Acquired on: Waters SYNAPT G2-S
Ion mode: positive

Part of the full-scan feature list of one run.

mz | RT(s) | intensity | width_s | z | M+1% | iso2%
728.020 | 602 | 1.5e3 | 5 | 2 | 107 | -
176.019 | 602 | 1.5e3 | 7 | 1 | 19 | -
739.008 | 602 | 1.4e3 | 4 | 2 | 145 | -
323.000 | 602 | 1.4e3 | 5 | 2 | 25 | -
185.041 | 602 | 1.3e3 | 6 | - | - | -
477.988 | 602 | 1.3e3 | 6 | 2 | 68 | -
303.019 | 602 | 1.2e3 | 7 | 1 | 21 | -
148.024 | 602 | 1.1e3 | 13 | - | - | -
478.987 | 602 | 1.1e3 | 5 | 1 | 41 | -
142.036 | 602 | 1.1e3 | 8 | - | - | -
192.014 | 602 | 1.1e3 | 6 | - | - | -
140.056 | 602 | 1.1e3 | 7 | - | - | -
298.992 | 602 | 1.1e3 | 4 | - | - | -
339.003 | 602 | 1.1e3 | 6 | - | - | -
625.020 | 602 | 1.0e3 | 7 | - | - | -
585.984 | 602 | 9.8e2 | 4 | 2 | 63 | -
574.000 | 602 | 8.6e2 | 4 | 2 | 92 | -
584.984 | 602 | 8.5e2 | 4 | 2 | 83 | -
210.024 | 602 | 8.3e2 | 9 | - | - | -
125.008 | 602 | 8.2e2 | 8 | - | - | -
640.998 | 602 | 8.0e2 | 6 | 2 | 47 | -
265.019 | 602 | 7.5e2 | 7 | - | - | -
836.518 | 602 | 7.4e2 | 4 | - | - | -
211.045 | 602 | 7.3e2 | 10 | - | - | -
214.038 | 602 | 6.9e2 | 6 | - | - | -
212.041 | 602 | 6.7e2 | 6 | - | - | -
436.986 | 602 | 6.7e2 | 4 | 2 | 79 | -
168.031 | 602 | 6.5e2 | 8 | - | - | -
747.497 | 602 | 6.5e2 | 4 | 2 | 108 | -
621.526 | 602 | 6.4e2 | 5 | - | - | -
450.981 | 602 | 6.1e2 | 7 | - | - | -
141.051 | 602 | 6.1e2 | 7 | - | - | -
221.029 | 602 | 6.0e2 | 9 | - | - | -
799.980 | 602 | 6.0e2 | 3 | - | - | -
651.973 | 602 | 5.4e2 | 4 | - | - | -
295.015 | 602 | 5.3e2 | 4 | - | - | -
241.019 | 602 | 5.3e2 | 6 | - | - | -
846.005 | 602 | 5.3e2 | 4 | - | - | -
196.013 | 602 | 5.2e2 | 6 | - | - | -
182.999 | 602 | 4.5e2 | 6 | - | - | -
352.998 | 602 | 4.4e2 | 7 | - | - | -
367.000 | 602 | 4.4e2 | 4 | - | - | -
184.046 | 602 | 4.3e2 | 9 | - | - | -
294.970 | 602 | 4.2e2 | 10 | - | - | -
737.012 | 602 | 4.2e2 | 4 | - | - | -
688.986 | 602 | 4.1e2 | 6 | - | - | -
439.982 | 602 | 4.1e2 | 5 | - | - | -
169.046 | 603 | 2.1e3 | 6 | 1 | 20 | 14
141.040 | 603 | 2.0e3 | 7 | - | - | -
109.013 | 603 | 2.0e3 | 7 | 1 | 11 | 23
125.026 | 603 | 1.4e3 | 8 | - | - | -
195.026 | 603 | 1.4e3 | 4 | - | - | -
297.995 | 603 | 1.3e3 | 4 | - | - | -
161.980 | 603 | 1.2e3 | 34 | - | - | -
126.022 | 603 | 1.1e3 | 16 | - | - | -
658.975 | 603 | 1.1e3 | 7 | 1 | 58 | 57
313.979 | 603 | 1.1e3 | 9 | - | - | -
574.999 | 603 | 1.0e3 | 5 | 2 | 43 | -
357.015 | 603 | 1.0e3 | 4 | - | - | -
257.014 | 603 | 9.5e2 | 8 | - | - | -
167.036 | 603 | 9.0e2 | 6 | - | - | -
196.993 | 603 | 7.6e2 | 7 | - | - | -
215.003 | 603 | 7.1e2 | 7 | - | - | -
432.996 | 603 | 7.1e2 | 7 | - | - | -
691.984 | 603 | 7.0e2 | 4 | 2 | 107 | -
466.953 | 603 | 6.7e2 | 7 | - | - | -
197.030 | 603 | 6.5e2 | 6 | - | - | -
144.031 | 603 | 5.9e2 | 10 | - | - | -
225.010 | 603 | 5.8e2 | 5 | - | - | -
653.981 | 603 | 5.2e2 | 7 | - | - | -
140.988 | 603 | 4.4e2 | 10 | - | - | -
635.472 | 603 | 4.3e2 | 4 | 2 | 66 | -
432.925 | 604 | 9.6e2 | 17 | - | - | -
180.975 | 604 | 9.0e2 | 26 | - | - | -
170.036 | 604 | 8.9e2 | 7 | - | - | -
314.978 | 604 | 8.7e2 | 20 | - | - | -
143.019 | 604 | 8.2e2 | 7 | - | - | -
168.050 | 604 | 6.3e2 | 6 | - | - | -
838.951 | 604 | 5.9e2 | 11 | 1 | 46 | 51
371.489 | 604 | 5.2e2 | 7 | - | - | -
333.070 | 604 | 4.8e2 | 4 | - | - | -
120.953 | 604 | 4.2e2 | 22 | - | - | -
102.009 | 604 | 4.1e2 | 6 | - | - | -
816.979 | 604 | 4.0e2 | 7 | - | - | -
206.990 | 604 | 4.0e2 | 19 | - | - | -
152.019 | 604 | 4.0e2 | 6 | - | - | -
250.980 | 605 | 6.4e2 | 26 | - | - | -
506.008 | 605 | 5.9e2 | 13 | - | - | -
426.974 | 605 | 4.1e2 | 19 | - | - | -
624.951 | 606 | 8.6e2 | 16 | 1 | 46 | 40
463.068 | 606 | 4.2e2 | 11 | - | - | -
478.990 | 606 | 4.2e2 | 6 | - | - | -
400.995 | 607 | 5.4e2 | 15 | - | - | -
389.114 | 608 | 1.2e3 | 13 | 1 | 38 | -
116.070 | 608 | 9.6e2 | 20 | - | - | -
223.144 | 608 | 4.8e2 | 15 | - | - | -
410.956 | 609 | 9.3e2 | 16 | 1 | 26 | -
158.092 | 609 | 6.0e2 | 15 | - | - | -
130.097 | 609 | 4.8e2 | 11 | - | - | -
431.007 | 610 | 9.1e2 | 5 | - | - | -
245.124 | 611 | 1.2e3 | 8 | - | - | -
151.040 | 611 | 4.5e2 | 10 | - | - | -
208.969 | 611 | 3.9e2 | 18 | - | - | -
333.071 | 612 | 5.4e2 | 8 | - | - | -
737.156 | 613 | 1.2e3 | 11 | 1 | 53 | 28
241.103 | 615 | 1.0e3 | 13 | - | - | -
313.982 | 615 | 1.0e3 | 13 | - | - | -
293.160 | 615 | 8.3e2 | 13 | - | - | -
835.236 | 615 | 7.8e2 | 14 | - | - | -
643.109 | 615 | 7.4e2 | 13 | 1 | 58 | 33
539.138 | 615 | 4.1e2 | 7 | - | - | -
229.154 | 615 | 4.0e2 | 16 | - | - | -
229.103 | 616 | 5.0e2 | 11 | - | - | -
695.338 | 617 | 1.0e3 | 6 | 2 | 58 | -
643.102 | 617 | 5.6e2 | 12 | - | - | -
573.264 | 617 | 5.3e2 | 3 | - | - | -
835.248 | 617 | 4.4e2 | 13 | - | - | -
715.186 | 618 | 1.6e3 | 10 | 1 | 43 | 19
256.118 | 618 | 8.9e2 | 12 | - | - | -
249.071 | 618 | 8.9e2 | 16 | - | - | -
237.123 | 618 | 8.8e2 | 12 | - | - | -
164.107 | 618 | 7.7e2 | 10 | - | - | -
208.096 | 618 | 7.0e2 | 14 | - | - | -
333.132 | 618 | 6.3e2 | 10 | 1 | 20 | -
176.107 | 618 | 5.6e2 | 12 | - | - | -
545.140 | 618 | 4.8e2 | 11 | 1 | 37 | -
203.150 | 618 | 4.2e2 | 11 | - | - | -
110.060 | 619 | 1.1e3 | 11 | - | - | -
639.291 | 619 | 1.1e3 | 10 | 1 | 42 | 23
240.270 | 619 | 8.5e2 | 8 | - | - | -
212.128 | 619 | 7.9e2 | 12 | - | - | -
193.133 | 619 | 7.1e2 | 10 | - | - | -
230.138 | 619 | 4.8e2 | 13 | - | - | -
211.092 | 619 | 4.0e2 | 13 | - | - | -
228.123 | 620 | 9.2e2 | 12 | - | - | -
194.117 | 620 | 5.4e2 | 12 | - | - | -
223.092 | 620 | 4.6e2 | 13 | - | - | -
831.315 | 620 | 4.6e2 | 11 | - | - | -
561.119 | 620 | 4.5e2 | 15 | - | - | -
274.128 | 620 | 4.4e2 | 9 | - | - | -
148.114 | 620 | 4.2e2 | 11 | - | - | -
312.171 | 620 | 3.9e2 | 12 | - | - | -
180.102 | 621 | 1.3e3 | 13 | - | - | -
246.133 | 621 | 1.2e3 | 20 | - | - | -
210.112 | 621 | 8.9e2 | 15 | - | - | -
179.118 | 621 | 6.6e2 | 11 | - | - | -
238.107 | 621 | 4.8e2 | 13 | - | - | -
227.136 | 621 | 4.0e2 | 7 | - | - | -
215.019 | 622 | 5.4e2 | 8 | - | - | -
834.246 | 623 | 7.9e2 | 6 | - | - | -
356.057 | 623 | 7.1e2 | 6 | - | - | -
245.114 | 623 | 4.2e2 | 17 | - | - | -
631.312 | 624 | 4.7e2 | 6 | 2 | 41 | -
299.149 | 625 | 7.4e2 | 7 | - | - | -
252.134 | 626 | 1.8e3 | 12 | - | - | -
233.149 | 626 | 1.1e3 | 15 | 1 | 15 | -
666.242 | 626 | 5.8e2 | 11 | 1 | 19 | -
144.138 | 627 | 1.3e3 | 17 | - | - | -
598.282 | 628 | 5.3e2 | 9 | - | - | -
499.222 | 629 | 4.3e2 | 13 | - | - | -
389.131 | 631 | 1.2e3 | 6 | - | - | -
209.129 | 631 | 9.8e2 | 19 | 1 | 15 | -
430.197 | 631 | 6.5e2 | 4 | 2 | 57 | -
215.015 | 631 | 4.3e2 | 27 | - | - | -
267.133 | 631 | 4.3e2 | 47 | - | - | -
560.265 | 631 | 4.2e2 | 12 | - | - | -
317.151 | 632 | 1.0e3 | 11 | 1 | 11 | -
301.150 | 632 | 5.2e2 | 10 | - | - | -
787.171 | 633 | 1.1e3 | 12 | 1 | 35 | -
260.196 | 634 | 1.0e3 | 10 | 1 | 17 | -
515.540 | 634 | 4.9e2 | 20 | - | - | -
617.240 | 634 | 4.2e2 | 5 | - | - | -
114.091 | 634 | 4.2e2 | 13 | - | - | -
343.123 | 635 | 2.2e3 | 12 | 1 | 16 | -
145.049 | 635 | 9.0e2 | 11 | - | - | -
289.091 | 635 | 4.2e2 | 8 | - | - | -
171.149 | 636 | 1.7e3 | 15 | 1 | 9 | -
159.113 | 636 | 1.3e3 | 19 | - | - | -
361.109 | 636 | 5.3e2 | 17 | - | - | -
268.299 | 637 | 8.2e2 | 18 | - | - | -
355.069 | 638 | 4.0e2 | 27 | - | - | -
459.474 | 640 | 5.7e2 | 21 | - | - | -
279.093 | 641 | 5.3e2 | 33 | - | - | -
373.244 | 645 | 2.1e3 | 16 | 1 | 21 | -
835.238 | 647 | 6.5e2 | 37 | - | - | -
208.170 | 647 | 4.6e2 | 15 | - | - | -
435.210 | 647 | 4.2e2 | 14 | - | - | -
145.097 | 649 | 1.0e3 | 7 | - | - | -
243.074 | 649 | 9.6e2 | 7 | - | - | -
144.102 | 649 | 7.5e2 | 8 | - | - | -
835.230 | 649 | 5.3e2 | 8 | - | - | -
375.221 | 649 | 4.6e2 | 4 | - | - | -
612.181 | 649 | 4.3e2 | 14 | - | - | -
762.215 | 652 | 3.9e2 | 6 | - | - | -
128.623 | 653 | 1.3e3 | 15 | - | - | -
805.867 | 653 | 4.4e2 | 14 | 2 | 49 | -
199.144 | 654 | 4.2e2 | 15 | - | - | -
158.117 | 657 | 4.8e2 | 17 | - | - | -
114.128 | 657 | 4.1e2 | 25 | - | - | -
486.497 | 659 | 6.2e2 | 8 | - | - | -
375.223 | 660 | 9.6e2 | 7 | 1 | 18 | -
605.276 | 661 | 9.1e2 | 8 | 2 | 78 | -
687.204 | 663 | 4.6e2 | 22 | - | - | -
228.170 | 664 | 4.3e2 | 15 | - | - | -
755.341 | 664 | 4.0e2 | 16 | 2 | 106 | -
428.285 | 665 | 4.2e2 | 8 | - | - | -
179.128 | 666 | 1.0e3 | 18 | - | - | -
130.123 | 666 | 7.4e2 | 17 | - | - | -
229.155 | 666 | 5.1e2 | 20 | - | - | -
484.274 | 667 | 6.3e2 | 9 | 1 | 29 | -
505.238 | 668 | 5.0e2 | 13 | 1 | 33 | -
328.015 | 668 | 4.1e2 | 7 | - | - | -
242.641 | 670 | 9.2e2 | 8 | 2 | 32 | -
250.093 | 670 | 6.0e2 | 18 | - | - | -
833.240 | 671 | 1.3e3 | 74 | - | - | -
355.153 | 671 | 4.5e2 | 12 | - | - | -
185.129 | 675 | 4.8e2 | 17 | - | - | -
459.197 | 676 | 6.1e2 | 6 | - | - | -
212.237 | 676 | 4.7e2 | 17 | - | - | -
227.111 | 677 | 6.1e2 | 46 | - | - | -
369.249 | 679 | 1.9e3 | 17 | 1 | 31 | -
578.264 | 679 | 8.1e2 | 5 | - | - | -
388.393 | 679 | 4.5e2 | 32 | - | - | -
846.302 | 682 | 6.2e2 | 10 | 1 | 34 | -
829.281 | 682 | 5.1e2 | 9 | - | - | -
611.184 | 683 | 6.0e2 | 30 | - | - | -
846.312 | 683 | 4.8e2 | 11 | 1 | 45 | -
279.093 | 687 | 5.9e2 | 79 | - | - | -
369.251 | 687 | 4.8e2 | 5 | - | - | -
435.196 | 692 | 4.6e2 | 8 | - | - | -
761.223 | 693 | 6.7e2 | 24 | - | - | -
317.151 | 695 | 1.3e3 | 8 | - | - | -
298.187 | 695 | 5.1e2 | 12 | - | - | -
381.147 | 697 | 5.9e2 | 11 | - | - | -
468.076 | 699 | 6.5e2 | 4 | - | - | -
170.081 | 699 | 4.3e2 | 56 | - | - | -
762.216 | 699 | 4.2e2 | 53 | - | - | -
240.268 | 701 | 1.4e3 | 121 | - | - | -
341.002 | 701 | 6.7e2 | 5 | - | - | -
847.305 | 705 | 5.3e2 | 8 | - | - | -
569.208 | 705 | 4.4e2 | 7 | - | - | -
667.226 | 706 | 5.8e2 | 7 | - | - | -
487.160 | 707 | 5.3e2 | 10 | - | - | -
325.159 | 708 | 1.1e3 | 18 | 1 | 19 | -
616.261 | 708 | 5.3e2 | 4 | 2 | 46 | -
628.200 | 709 | 1.1e3 | 7 | 1 | 28 | -
760.218 | 710 | 1.5e3 | 55 | - | - | -
212.237 | 710 | 5.0e2 | 12 | - | - | -
486.501 | 711 | 8.9e2 | 26 | - | - | -
334.337 | 712 | 1.4e3 | 96 | - | - | -
514.532 | 712 | 1.2e3 | 35 | - | - | -
315.083 | 712 | 1.1e3 | 32 | - | - | -
229.154 | 712 | 4.1e2 | 19 | - | - | -
458.471 | 713 | 1.6e3 | 76 | - | - | -
124.087 | 713 | 4.6e2 | 20 | - | - | -
299.109 | 714 | 1.1e3 | 35 | - | - | -
313.139 | 714 | 7.6e2 | 25 | - | - | -
515.535 | 714 | 6.7e2 | 20 | - | - | -
659.229 | 714 | 4.0e2 | 28 | - | - | -
284.330 | 716 | 1.2e3 | 27 | - | - | -
288.227 | 717 | 1.1e3 | 20 | - | - | -
136.062 | 717 | 7.5e2 | 25 | - | - | -
253.154 | 717 | 6.8e2 | 21 | - | - | -
647.823 | 717 | 6.0e2 | 10 | 2 | 84 | -
306.307 | 717 | 4.0e2 | 24 | - | - | -
256.117 | 718 | 6.7e2 | 31 | - | - | -
835.236 | 718 | 5.6e2 | 21 | - | - | -
793.870 | 718 | 4.6e2 | 11 | - | - | -
793.373 | 719 | 1.2e3 | 4 | 2 | 88 | -
362.368 | 719 | 8.4e2 | 79 | - | - | -
401.120 | 719 | 8.4e2 | 23 | - | - | -
573.194 | 719 | 5.5e2 | 12 | - | - | -
138.055 | 719 | 4.6e2 | 31 | - | - | -
198.075 | 719 | 4.5e2 | 20 | - | - | -
236.149 | 722 | 1.6e3 | 26 | - | - | -
834.238 | 722 | 1.1e3 | 27 | - | - | -
801.371 | 722 | 5.3e2 | 6 | - | - | -
487.156 | 723 | 5.1e2 | 31 | - | - | -
217.045 | 723 | 4.1e2 | 9 | - | - | -
325.160 | 723 | 4.0e2 | 8 | - | - | -
240.232 | 724 | 5.2e2 | 15 | - | - | -
212.092 | 724 | 4.4e2 | 11 | - | - | -
126.055 | 725 | 1.7e3 | 94 | - | - | -
283.128 | 725 | 1.0e3 | 30 | - | - | -
268.299 | 725 | 7.5e2 | 44 | - | - | -
495.100 | 726 | 8.0e2 | 8 | - | - | -
208.170 | 726 | 5.2e2 | 41 | - | - | -
206.044 | 726 | 4.9e2 | 24 | - | - | -
261.052 | 728 | 5.3e2 | 10 | - | - | -
687.197 | 729 | 5.9e2 | 13 | 1 | 42 | -
433.977 | 732 | 5.6e2 | 5 | - | - | -
385.146 | 735 | 5.0e2 | 52 | - | - | -
654.797 | 736 | 5.4e2 | 7 | 2 | 49 | -
115.274 | 740 | 8.0e2 | 25 | - | - | -
115.454 | 741 | 5.7e2 | 5 | - | - | -
115.393 | 741 | 4.9e2 | 8 | - | - | -
182.129 | 742 | 9.1e2 | 18 | - | - | -
115.377 | 742 | 8.8e2 | 6 | - | - | -
182.270 | 742 | 8.6e2 | 5 | - | - | -
115.466 | 742 | 8.0e2 | 10 | - | - | -
182.355 | 742 | 6.5e2 | 11 | - | - | -
182.222 | 742 | 4.8e2 | 7 | - | - | -
182.101 | 744 | 1.2e3 | 10 | - | - | -
115.761 | 744 | 1.0e3 | 15 | - | - | -
115.858 | 744 | 9.7e2 | 15 | - | - | -
115.241 | 744 | 9.0e2 | 9 | - | - | -
115.330 | 744 | 8.6e2 | 8 | - | - | -
115.450 | 744 | 8.2e2 | 11 | - | - | -
182.668 | 744 | 6.5e2 | 13 | - | - | -
182.684 | 744 | 5.3e2 | 7 | - | - | -
182.807 | 744 | 4.3e2 | 6 | - | - | -
487.212 | 745 | 1.6e3 | 14 | 1 | 25 | -
115.297 | 745 | 1.2e3 | 9 | - | - | -
115.343 | 745 | 1.2e3 | 17 | - | - | -
115.317 | 745 | 1.0e3 | 8 | - | - | -
115.685 | 745 | 9.5e2 | 9 | - | - | -
115.388 | 745 | 8.7e2 | 29 | - | - | -
115.912 | 745 | 8.3e2 | 9 | - | - | -
182.305 | 745 | 8.1e2 | 13 | - | - | -
115.236 | 745 | 7.4e2 | 23 | - | - | -
182.780 | 745 | 6.9e2 | 12 | - | - | -
115.412 | 745 | 6.6e2 | 35 | - | - | -
115.460 | 745 | 6.5e2 | 13 | - | - | -
182.154 | 745 | 5.2e2 | 8 | - | - | -
115.293 | 746 | 1.4e3 | 8 | - | - | -
115.819 | 746 | 1.2e3 | 10 | - | - | -
115.415 | 746 | 1.1e3 | 10 | - | - | -
182.165 | 746 | 1.1e3 | 12 | - | - | -
115.384 | 746 | 9.7e2 | 12 | - | - | -
182.134 | 746 | 9.4e2 | 12 | - | - | -
115.723 | 746 | 9.0e2 | 22 | - | - | -
182.277 | 746 | 8.6e2 | 12 | - | - | -
182.111 | 746 | 6.7e2 | 17 | - | - | -
115.739 | 746 | 6.7e2 | 9 | - | - | -
182.074 | 746 | 6.6e2 | 15 | - | - | -
115.271 | 746 | 6.3e2 | 6 | - | - | -
115.359 | 746 | 6.3e2 | 7 | - | - | -
182.002 | 746 | 5.5e2 | 12 | - | - | -
115.986 | 746 | 5.2e2 | 9 | - | - | -
283.105 | 746 | 4.9e2 | 11 | - | - | -
115.197 | 746 | 4.9e2 | 7 | - | - | -
182.295 | 746 | 4.8e2 | 15 | - | - | -
185.478 | 746 | 4.2e2 | 11 | - | - | -
115.950 | 746 | 4.1e2 | 9 | - | - | -
182.582 | 747 | 1.0e3 | 4 | - | - | -
115.335 | 747 | 9.2e2 | 14 | - | - | -
115.902 | 747 | 9.2e2 | 6 | - | - | -
182.619 | 747 | 9.1e2 | 8 | - | - | -
115.374 | 747 | 9.1e2 | 11 | - | - | -
115.368 | 747 | 8.6e2 | 6 | - | - | -
182.203 | 747 | 8.5e2 | 9 | 3 | 58 | -
182.215 | 747 | 8.1e2 | 9 | - | - | -
116.027 | 747 | 8.0e2 | 4 | - | - | -
115.307 | 747 | 7.9e2 | 17 | - | - | -
115.247 | 747 | 7.0e2 | 29 | - | - | -
115.920 | 747 | 5.1e2 | 20 | - | - | -
115.778 | 748 | 1.5e3 | 5 | - | - | -
115.346 | 748 | 1.3e3 | 8 | - | - | -
115.812 | 748 | 1.3e3 | 6 | - | - | -
182.678 | 748 | 1.3e3 | 6 | - | - | -
115.715 | 748 | 1.2e3 | 18 | - | - | -
182.690 | 748 | 1.0e3 | 17 | - | - | -
115.352 | 748 | 1.0e3 | 10 | - | - | -
115.424 | 748 | 9.9e2 | 13 | - | - | -
115.756 | 748 | 9.8e2 | 15 | - | - | -
115.745 | 748 | 9.8e2 | 16 | - | - | -
182.175 | 748 | 9.1e2 | 9 | - | - | -
182.794 | 748 | 8.7e2 | 14 | - | - | -
182.606 | 748 | 8.7e2 | 11 | - | - | -
182.054 | 748 | 8.6e2 | 12 | - | - | -
115.851 | 748 | 8.5e2 | 11 | - | - | -
115.888 | 748 | 8.4e2 | 22 | - | - | -
182.264 | 748 | 7.9e2 | 4 | - | - | -
182.559 | 748 | 7.9e2 | 5 | - | - | -
182.899 | 748 | 7.4e2 | 8 | - | - | -
115.586 | 748 | 7.3e2 | 16 | - | - | -
115.206 | 748 | 7.2e2 | 21 | - | - | -
115.938 | 748 | 6.6e2 | 8 | - | - | -
182.699 | 748 | 6.6e2 | 14 | - | - | -
181.987 | 748 | 6.4e2 | 13 | - | - | -
182.252 | 748 | 6.3e2 | 12 | - | - | -
182.335 | 748 | 6.0e2 | 11 | - | - | -
115.498 | 748 | 5.2e2 | 12 | - | - | -
182.640 | 748 | 4.9e2 | 7 | - | - | -
115.221 | 748 | 4.7e2 | 10 | - | - | -
116.791 | 748 | 4.4e2 | 11 | - | - | -
115.534 | 748 | 4.1e2 | 10 | - | - | -
115.841 | 749 | 1.6e3 | 9 | - | - | -
182.763 | 749 | 1.2e3 | 5 | - | - | -
115.785 | 749 | 1.2e3 | 24 | - | - | -
182.122 | 749 | 1.0e3 | 12 | - | - | -
182.159 | 749 | 1.0e3 | 3 | - | - | -
182.836 | 749 | 9.3e2 | 10 | - | - | -
182.096 | 749 | 8.0e2 | 13 | - | - | -
182.908 | 749 | 7.8e2 | 8 | - | - | -
115.633 | 749 | 7.8e2 | 22 | - | - | -
182.661 | 749 | 7.4e2 | 7 | - | - | -
182.932 | 749 | 7.3e2 | 12 | - | - | -
115.258 | 749 | 6.7e2 | 11 | - | - | -
115.595 | 749 | 6.0e2 | 20 | - | - | -
